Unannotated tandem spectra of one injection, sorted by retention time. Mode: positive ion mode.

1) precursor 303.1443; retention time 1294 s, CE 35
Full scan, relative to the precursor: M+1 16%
109.9831 6
137.8978 4
156.0669 4
229.0511 2
257.1577 4
285.1583 100

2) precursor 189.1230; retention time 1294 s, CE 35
85.9284 100
118.0620 5
143.0165 17
171.0666 27

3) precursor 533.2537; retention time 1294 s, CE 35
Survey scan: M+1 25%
189.0088 100
360.7755 7
389.0594 5
396.7993 6
435.1823 7
473.2014 10
479.1799 8
514.3202 5
515.2672 11
524.8262 9

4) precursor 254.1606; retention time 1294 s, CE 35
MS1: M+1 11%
167.1385 3
194.0616 28
195.0708 100
196.1293 79
220.0386 3
221.1620 7
237.1069 24
238.1912 49

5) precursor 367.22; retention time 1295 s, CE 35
205.0874 100
205.9679 4
247.1809 2
254.2481 22
262.2625 3
309.1076 4
317.7032 7
349.1893 8
355.9372 5

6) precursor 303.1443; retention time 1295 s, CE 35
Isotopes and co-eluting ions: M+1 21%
110.0208 5
137.9114 4
257.2373 3
285.1933 100

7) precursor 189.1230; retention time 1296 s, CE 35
85.9079 100
117.9816 3
143.0768 18
159.9601 3
160.8496 4
171.0105 24

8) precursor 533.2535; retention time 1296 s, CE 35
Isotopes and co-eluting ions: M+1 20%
189.1008 100
216.2163 3
314.0546 7
361.6561 6
387.1700 3
398.3041 8
452.1774 6
515.0297 6
516.1013 4

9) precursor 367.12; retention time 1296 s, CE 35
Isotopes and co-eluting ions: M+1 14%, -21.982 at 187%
205.0950 100
205.9559 3
292.1694 2
349.3781 2
355.4190 6
358.0444 2

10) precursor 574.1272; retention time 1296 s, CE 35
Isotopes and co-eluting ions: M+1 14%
245.1287 19
327.3332 16
411.7577 17
439.2302 18
456.3466 77
462.2243 23
504.5508 21
520.4355 28
539.5964 58
556.9726 100

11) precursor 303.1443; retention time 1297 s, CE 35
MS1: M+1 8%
109.9788 4
137.9656 5
156.0323 4
257.1818 5
285.1661 100

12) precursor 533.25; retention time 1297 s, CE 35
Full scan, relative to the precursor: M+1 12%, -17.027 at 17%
189.0512 100
296.0899 4
383.0944 6
387.3781 6
428.4586 5
451.7432 9
483.4632 8
515.0820 8
523.6796 5
524.6783 4

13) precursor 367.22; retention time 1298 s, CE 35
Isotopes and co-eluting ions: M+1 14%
205.0964 100
206.0582 4
331.2874 2
349.2345 7
361.0642 2

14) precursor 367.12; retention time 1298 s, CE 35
205.0987 100
254.3133 12
344.6526 3
349.2694 5
360.9075 4

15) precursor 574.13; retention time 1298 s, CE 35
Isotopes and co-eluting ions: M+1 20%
210.9938 39
326.1395 34
412.1219 54
439.4183 46
458.0649 64
516.5477 81
517.2911 43
555.3248 100
556.2614 67
565.9312 66

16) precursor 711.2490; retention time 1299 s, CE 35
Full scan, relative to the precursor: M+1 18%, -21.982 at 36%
367.1537 100
367.7977 6
433.0206 7
451.0569 4
463.1270 6
519.0906 18
600.3079 3
613.2612 8
692.9666 17
702.3306 14

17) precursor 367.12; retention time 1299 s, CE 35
172.9817 3
204.9705 100
227.0920 3
254.2349 22
307.0001 2
349.1975 7
351.8494 2
358.6985 3

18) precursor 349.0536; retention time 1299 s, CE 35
119.0135 8
135.9293 12
137.0097 100
201.0399 14
233.0434 25
235.1668 16
330.2545 32
331.1250 24
339.9974 7
342.6652 9

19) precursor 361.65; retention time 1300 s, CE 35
274.1999 11
275.1646 8
284.1363 19
295.6767 8
302.0651 9
304.3260 90
343.2600 8
344.3002 22
353.0291 100
353.7256 18

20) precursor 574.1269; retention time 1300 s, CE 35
299.2469 100
401.7637 57
412.0601 47
443.3350 53
458.3023 63
483.4008 41
484.0193 43
485.1215 71
532.3101 95
555.7518 67

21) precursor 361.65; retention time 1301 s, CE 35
274.1593 18
275.2903 10
284.2316 29
304.1304 70
304.8058 25
339.0246 9
343.2206 11
344.1526 15
353.0461 100
353.8225 18

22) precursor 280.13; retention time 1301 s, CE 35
115.9172 2
119.9987 3
132.9979 13
206.0215 3
262.0475 34
263.1377 100

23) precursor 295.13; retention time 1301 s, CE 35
101.9557 5
119.9614 83
128.9993 7
148.0117 100
231.2728 5
249.1203 26
260.1214 6
277.2569 93
278.1397 8
286.0172 14

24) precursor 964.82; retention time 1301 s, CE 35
361.2175 41
882.6093 100
948.5773 31

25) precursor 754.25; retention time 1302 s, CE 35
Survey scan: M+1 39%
258.2270 9
571.0585 13
589.2352 100
607.5146 10
608.3445 15
625.2841 51
646.2942 16
657.2687 12
718.0199 24
736.3452 98

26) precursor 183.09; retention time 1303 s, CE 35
141.9777 6
146.9140 50
164.9135 100

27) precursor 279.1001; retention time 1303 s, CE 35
120.0309 12
133.0875 17
205.8062 4
245.1001 3
248.8062 4
262.1482 29
263.1279 100

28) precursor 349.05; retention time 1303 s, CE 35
110.0243 5
118.9681 6
136.9025 100
217.1355 6
232.8381 26
313.3110 6
330.1111 14
331.2823 17
340.2296 7
340.8544 11

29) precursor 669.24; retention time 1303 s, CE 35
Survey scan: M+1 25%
333.1433 16
386.9955 26
504.7928 23
518.1254 19
571.3394 100
580.3626 14
592.7806 14
615.8294 15
622.7190 56
651.1412 18

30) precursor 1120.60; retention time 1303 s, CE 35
506.0953 100
1012.4001 66

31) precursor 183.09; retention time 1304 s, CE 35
128.9729 11
141.8543 8
146.9045 53
165.0078 100

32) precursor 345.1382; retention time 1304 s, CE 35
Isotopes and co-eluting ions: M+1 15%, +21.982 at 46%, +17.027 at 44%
165.1233 7
183.0432 100
211.0628 11
223.1539 10
227.1147 4
228.9870 7
273.3425 14
287.8414 11
326.8090 40
336.2225 7

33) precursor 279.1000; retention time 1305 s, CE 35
133.0128 19
205.9081 3
262.2591 32
263.1751 100
272.3223 2

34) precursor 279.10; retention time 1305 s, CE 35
115.9522 12
135.9005 6
204.8442 11
215.0285 2
261.0491 100
262.1209 34

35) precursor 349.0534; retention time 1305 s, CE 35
118.8637 8
137.0101 100
147.9521 8
201.0743 18
202.1861 6
233.1550 31
235.1598 10
304.2264 8
330.1873 44
331.3172 27

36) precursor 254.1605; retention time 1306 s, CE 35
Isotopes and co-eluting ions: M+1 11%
194.0468 69
195.0679 100
212.1789 6
220.1070 4
237.1053 59

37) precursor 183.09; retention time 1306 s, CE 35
128.9742 9
141.9034 9
146.9025 54
164.8944 100

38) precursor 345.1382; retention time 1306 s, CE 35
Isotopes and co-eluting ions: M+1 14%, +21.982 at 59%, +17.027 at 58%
164.9502 37
182.9804 100
228.0505 4
232.2307 3
264.0413 10
299.2386 2
301.3545 4
314.6819 26
327.1490 7

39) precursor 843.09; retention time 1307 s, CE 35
335.2161 56
745.1921 100
766.8411 52

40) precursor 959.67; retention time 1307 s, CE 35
256.8116 16
277.2752 15
615.3367 64
680.1264 100
687.1152 39
786.5656 67
879.4732 25

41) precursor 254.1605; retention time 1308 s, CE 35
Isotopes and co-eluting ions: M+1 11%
194.1018 62
195.0946 100
212.1026 5
220.1523 5
237.1740 58

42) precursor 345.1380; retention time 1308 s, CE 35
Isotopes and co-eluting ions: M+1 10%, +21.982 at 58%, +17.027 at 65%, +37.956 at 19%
136.0083 2
146.9333 5
164.9052 28
182.9718 100
264.7452 3
307.3626 4
327.1370 6
336.2537 3

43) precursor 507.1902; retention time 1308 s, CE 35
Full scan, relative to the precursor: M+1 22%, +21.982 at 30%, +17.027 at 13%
183.0047 100
345.1127 51
354.1332 23
390.7821 24
395.1599 23
461.0601 28
463.2875 24
488.7813 42
496.7112 40
498.9597 23

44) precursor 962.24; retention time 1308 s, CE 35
658.4688 35
810.8506 89
815.0031 25
944.6790 100

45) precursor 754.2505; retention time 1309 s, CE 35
387.2667 6
405.2688 5
571.2304 11
589.3582 40
625.2751 45
639.1568 7
646.4727 9
701.0234 5
718.3254 28
736.2984 100

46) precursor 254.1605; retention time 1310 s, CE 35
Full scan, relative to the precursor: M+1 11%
194.0800 63
195.1563 100
212.1865 7
220.0913 4
237.0684 63

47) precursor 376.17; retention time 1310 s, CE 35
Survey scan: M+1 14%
147.0806 5
148.0398 29
183.0768 4
201.1170 16
229.0324 100
263.1337 41
340.3765 4
357.1869 5
358.1992 35
361.7532 3

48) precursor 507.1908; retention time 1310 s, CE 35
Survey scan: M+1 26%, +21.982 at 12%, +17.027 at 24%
182.9760 53
325.0000 22
344.9671 100
361.8887 21
392.0503 31
395.2177 27
409.2733 21
425.4759 23
467.4011 22
498.8191 25

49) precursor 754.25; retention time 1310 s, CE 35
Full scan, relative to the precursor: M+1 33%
258.1513 14
405.6801 11
553.1017 9
589.1931 100
607.3147 10
625.1866 76
718.4179 37
736.2946 87

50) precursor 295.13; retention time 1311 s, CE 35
119.9511 49
129.0813 8
130.0612 6
147.9321 31
163.1824 6
203.1775 5
249.1762 18
259.1815 5
259.9881 7
277.1846 100

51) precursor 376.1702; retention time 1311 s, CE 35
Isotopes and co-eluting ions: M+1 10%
129.9539 4
148.0542 34
182.8468 4
201.0612 10
229.0641 100
263.1496 36
295.7300 2
340.2112 8
358.2130 28

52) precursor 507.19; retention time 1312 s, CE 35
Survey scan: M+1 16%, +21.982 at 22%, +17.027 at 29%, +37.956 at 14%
166.0703 20
183.0582 100
344.9708 65
362.1960 65
367.0659 15
409.1006 50
433.1553 22
463.2731 12
489.2903 12
498.1993 33

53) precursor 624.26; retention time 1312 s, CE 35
279.3239 70
280.0902 100
442.0148 17
477.4918 16
503.1028 49
512.2974 15
516.7455 65
525.8216 21
561.3143 46
614.5665 34

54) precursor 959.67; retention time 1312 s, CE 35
712.3602 100

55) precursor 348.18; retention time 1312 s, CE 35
135.9743 17
148.0453 14
201.0550 27
224.9897 6
228.9625 7
235.1535 7
243.0520 17
312.1546 32
324.1229 4
330.1043 100

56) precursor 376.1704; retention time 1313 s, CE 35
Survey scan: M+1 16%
130.0168 2
147.9397 39
183.0768 8
200.9806 10
228.9949 100
263.1467 30
330.3401 2
331.2062 2
340.0243 4
358.1412 46

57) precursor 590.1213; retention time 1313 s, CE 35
245.0741 21
439.1844 46
492.1800 18
545.4430 30
546.9533 37
554.2023 33
562.4587 50
571.5047 100
572.3901 62
580.9334 25

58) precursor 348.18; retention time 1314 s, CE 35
105.9485 3
136.0668 11
147.9931 12
229.1266 4
235.1500 6
243.0063 18
312.2330 41
330.0702 100

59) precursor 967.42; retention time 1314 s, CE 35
805.2888 100

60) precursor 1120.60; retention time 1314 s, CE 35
890.3765 100

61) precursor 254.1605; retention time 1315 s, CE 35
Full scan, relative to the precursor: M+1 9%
194.1062 33
195.0691 100
196.0650 73
213.2540 3
221.1729 5
237.0728 24
238.2091 51

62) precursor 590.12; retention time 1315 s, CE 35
414.3165 16
439.1511 100
443.1225 13
485.3926 10
525.2679 37
541.2599 28
545.8839 19
550.9108 33
571.6105 17
572.4550 45

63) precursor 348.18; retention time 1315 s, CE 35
136.0142 11
148.0923 3
173.0644 3
201.1709 11
228.9781 8
235.1382 8
243.0184 23
312.2861 31
318.3899 5
330.0781 100

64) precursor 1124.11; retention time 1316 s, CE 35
355.5744 89
433.5609 100
880.3452 42
994.1792 39
1124.1194 21

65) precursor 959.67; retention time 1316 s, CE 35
431.9118 8
869.9689 100
942.4787 62

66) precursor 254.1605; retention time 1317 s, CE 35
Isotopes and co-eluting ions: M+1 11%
194.0659 23
195.0663 100
196.1606 76
213.2045 4
220.9303 6
237.1062 19
238.1058 61

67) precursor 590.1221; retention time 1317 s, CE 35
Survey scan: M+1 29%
386.4276 14
417.7518 52
439.2572 100
456.2054 19
467.1985 11
530.1694 24
546.4264 32
552.3967 26
556.5381 16
572.2742 20

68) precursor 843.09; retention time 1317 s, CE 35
388.0691 47
598.1297 70
660.7502 34
668.9780 72
680.2028 32
745.2435 100

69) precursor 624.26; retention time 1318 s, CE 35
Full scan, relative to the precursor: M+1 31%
262.9549 28
348.9644 27
363.9693 28
442.2181 39
462.1335 34
533.7825 83
578.4903 79
587.4927 100
606.0079 29
607.4465 29

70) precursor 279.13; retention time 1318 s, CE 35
116.0324 43
135.9931 21
149.0500 5
165.9219 6
166.9891 4
204.8485 35
215.1757 8
243.2051 4
260.9878 71
262.2108 100

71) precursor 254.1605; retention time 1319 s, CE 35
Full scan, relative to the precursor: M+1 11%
194.0968 39
195.0422 100
196.1630 71
212.1170 5
213.0995 3
237.1491 23
238.1070 46

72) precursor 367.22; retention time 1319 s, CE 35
205.0769 100
206.1416 7
252.1732 4
254.1651 13
322.7379 5
361.0934 6

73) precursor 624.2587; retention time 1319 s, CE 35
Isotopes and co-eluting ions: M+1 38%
263.0912 91
280.1334 97
364.4453 51
416.8649 24
442.0678 21
495.8110 64
578.7408 55
580.2628 20
587.9523 100
590.0763 50

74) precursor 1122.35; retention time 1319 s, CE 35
545.9733 15
668.5329 20
778.1594 49
789.6570 13
878.0503 39
879.1050 35
890.2201 17
989.9626 100
991.2828 46
994.9031 13

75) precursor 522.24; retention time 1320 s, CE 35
195.1526 23
202.7867 13
254.2073 100
373.1747 16
385.3148 6
402.9911 8
455.4260 13
478.3951 9
489.4090 46
514.0657 21

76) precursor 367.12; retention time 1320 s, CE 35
205.0020 100
254.2004 13
343.3130 3
348.9618 6
350.2885 2
357.8165 4
358.7144 3
359.8956 6
360.7699 2

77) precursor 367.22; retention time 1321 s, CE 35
205.1053 100
206.1452 8
335.9538 3
349.1181 4
358.3127 3

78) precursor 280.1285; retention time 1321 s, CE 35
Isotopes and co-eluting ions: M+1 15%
121.1257 3
132.8748 10
134.0433 5
182.0537 19
183.0988 2
235.1693 5
263.0771 24
264.0846 100
265.1013 4

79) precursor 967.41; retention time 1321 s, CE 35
605.8445 32
621.9753 100

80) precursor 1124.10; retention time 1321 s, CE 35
457.8730 59
891.8832 36
1047.4944 100

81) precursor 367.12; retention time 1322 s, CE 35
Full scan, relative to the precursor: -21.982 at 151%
205.0435 100
214.8926 3
254.1813 19
287.1536 3
300.7998 3
349.1429 3
358.1763 4

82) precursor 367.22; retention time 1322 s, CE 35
205.1028 100
229.0400 4
254.0651 21
292.2572 7
314.6999 6
320.9851 2
358.3723 4

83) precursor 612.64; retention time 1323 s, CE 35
355.2358 11
430.3627 34
461.0567 100
462.1982 16
462.8902 6
514.0864 5
562.6760 5
566.0151 24
594.0203 35
603.6436 29

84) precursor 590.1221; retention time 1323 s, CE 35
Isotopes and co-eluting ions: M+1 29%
294.2980 10
409.4245 5
444.2025 23
475.5717 35
515.8959 10
545.1292 5
553.0098 100
559.5498 10
581.4717 5

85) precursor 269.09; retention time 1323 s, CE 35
96.8879 6
109.9541 7
137.0078 100
227.1478 17
241.0313 6
251.0741 60
252.0005 12
259.8435 17
260.7387 6
263.1759 7

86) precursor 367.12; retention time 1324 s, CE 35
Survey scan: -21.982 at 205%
137.0238 2
205.0389 100
254.2668 5
349.1573 8
358.2022 2

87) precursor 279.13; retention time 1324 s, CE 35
115.9158 40
136.0105 29
146.9533 4
149.0177 4
166.0220 12
204.9051 43
237.9347 4
242.8315 4
261.0555 52
262.1652 100

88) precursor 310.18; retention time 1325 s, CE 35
116.0276 4
125.9017 17
148.9601 3
166.9701 3
181.1159 6
195.0371 52
213.1472 100
274.1649 3
292.1378 20
293.0892 6

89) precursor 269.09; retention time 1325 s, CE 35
135.0390 3
136.9754 100
138.0180 3
211.2020 3
213.1589 5
214.9496 3
225.1279 4
227.1560 14
251.1834 39
256.9311 12

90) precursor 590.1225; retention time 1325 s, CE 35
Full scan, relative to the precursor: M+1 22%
344.3571 14
406.0096 9
438.9522 100
440.1938 33
443.2537 6
480.3901 12
543.3060 15
547.1978 20
566.8226 46
573.0537 17

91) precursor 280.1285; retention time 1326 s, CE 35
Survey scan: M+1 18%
120.0570 7
133.0493 15
262.2143 15
263.0896 100

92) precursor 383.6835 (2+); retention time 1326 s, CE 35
261.1197 12
302.2013 35
302.8293 8
366.1212 11
374.9332 100
506.3011 64
507.3687 16
603.3386 66
604.3661 15
679.4980 9

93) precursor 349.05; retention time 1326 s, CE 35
118.9925 13
136.9979 98
233.2407 10
243.0968 14
244.1323 12
303.2707 10
312.1623 20
330.0743 59
331.1809 100
336.7586 11

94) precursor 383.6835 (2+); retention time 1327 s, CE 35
261.0389 17
302.4227 44
366.9055 6
374.9422 100
375.8638 14
506.4005 53
507.3579 11
603.4360 46
604.4028 24
605.3971 7

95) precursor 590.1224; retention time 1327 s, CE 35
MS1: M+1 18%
246.2127 16
392.7311 8
429.2429 41
439.3070 100
486.1990 6
493.1494 21
545.2073 38
571.7914 5
572.4414 30

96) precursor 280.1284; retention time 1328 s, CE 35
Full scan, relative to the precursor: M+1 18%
120.0027 4
132.9860 13
262.0294 9
263.0915 100

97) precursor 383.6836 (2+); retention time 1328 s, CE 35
136.0247 8
233.0199 7
261.1223 12
302.1603 34
302.8873 7
374.9934 100
506.3970 48
602.8444 8
603.4605 38
679.4368 8

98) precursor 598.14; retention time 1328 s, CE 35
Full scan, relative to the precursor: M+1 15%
232.2291 3
309.0565 4
348.1790 4
444.2458 47
462.1687 100
463.1853 13

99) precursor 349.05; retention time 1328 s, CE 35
118.9344 4
136.9627 82
232.9923 26
242.9962 14
280.7937 5
312.2818 15
313.2825 17
321.0735 6
330.1111 100
331.1724 64

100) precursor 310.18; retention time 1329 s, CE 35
115.9534 8
125.9288 17
167.1183 3
194.9844 53
213.0775 100
234.9997 3
274.3026 4
292.0270 10
292.9603 2
301.0474 4

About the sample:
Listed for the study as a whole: food metagenome, blank sample
MS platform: LTQ-FT (Thermo Fisher Scientific)
This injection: food: Pork hum; organism: food metagenome
Title: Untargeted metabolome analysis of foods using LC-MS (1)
